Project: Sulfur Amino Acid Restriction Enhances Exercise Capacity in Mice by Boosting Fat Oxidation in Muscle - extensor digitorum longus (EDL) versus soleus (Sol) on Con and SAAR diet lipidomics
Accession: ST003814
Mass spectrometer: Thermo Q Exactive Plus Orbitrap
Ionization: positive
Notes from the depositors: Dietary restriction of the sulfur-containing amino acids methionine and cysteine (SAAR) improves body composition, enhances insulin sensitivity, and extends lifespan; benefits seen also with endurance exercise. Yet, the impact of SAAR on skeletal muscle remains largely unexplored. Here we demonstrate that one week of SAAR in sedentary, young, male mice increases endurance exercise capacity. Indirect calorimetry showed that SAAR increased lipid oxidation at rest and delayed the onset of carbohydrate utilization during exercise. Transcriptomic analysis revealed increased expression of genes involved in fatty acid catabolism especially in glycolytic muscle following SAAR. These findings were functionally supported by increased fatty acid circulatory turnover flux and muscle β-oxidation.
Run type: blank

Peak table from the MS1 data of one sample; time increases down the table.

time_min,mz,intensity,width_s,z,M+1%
5.69,318.264,1.3e5,29,1,17
5.69,304.285,2.3e4,9,-,-
5.77,301.198,7.5e4,17,-,-
5.82,309.131,2.7e4,18,-,-
5.85,425.214,9.6e4,68,-,-
5.90,510.291,7.0e4,45,-,-
5.92,316.212,2.7e4,9,-,-
5.97,261.109,1.3e5,18,-,-
5.97,346.295,4.0e4,20,-,-
5.97,594.973,3.6e4,21,-,-
5.97,527.247,3.1e4,17,-,-
5.97,339.141,2.8e4,24,-,-
6.00,399.199,4.6e4,27,-,-
6.00,394.243,3.1e4,18,-,-
6.02,444.259,6.4e4,60,-,-
6.02,376.188,4.9e4,32,-,-
6.02,400.181,4.8e4,27,-,-
6.02,447.314,3.3e4,6,-,-
6.07,390.212,5.5e4,38,-,-
6.07,569.293,3.6e4,15,-,-
6.10,332.206,5.7e4,39,-,-
6.10,345.191,4.8e4,9,-,-
6.10,449.257,4.8e4,27,-,-
6.10,453.209,4.5e4,35,-,-
6.10,332.315,3.8e4,8,-,-
6.10,524.343,3.4e4,26,-,-
6.12,522.291,9.7e4,82,-,-
6.12,535.367,4.2e4,29,-,-
6.12,426.306,4.1e4,9,-,-
6.12,500.285,3.9e4,33,-,-
6.15,416.264,1.6e5,66,-,-
6.15,372.238,6.5e4,66,-,-
6.15,528.316,6.4e4,64,-,-
6.15,485.199,6.2e4,33,-,-
6.15,356.243,3.7e4,29,-,-
6.17,562.322,2.0e5,64,1,21
6.17,530.332,1.6e5,83,1,25
6.17,564.301,1.2e5,40,-,-
6.17,488.285,1.2e5,79,-,-
6.17,419.238,9.6e4,10,-,-
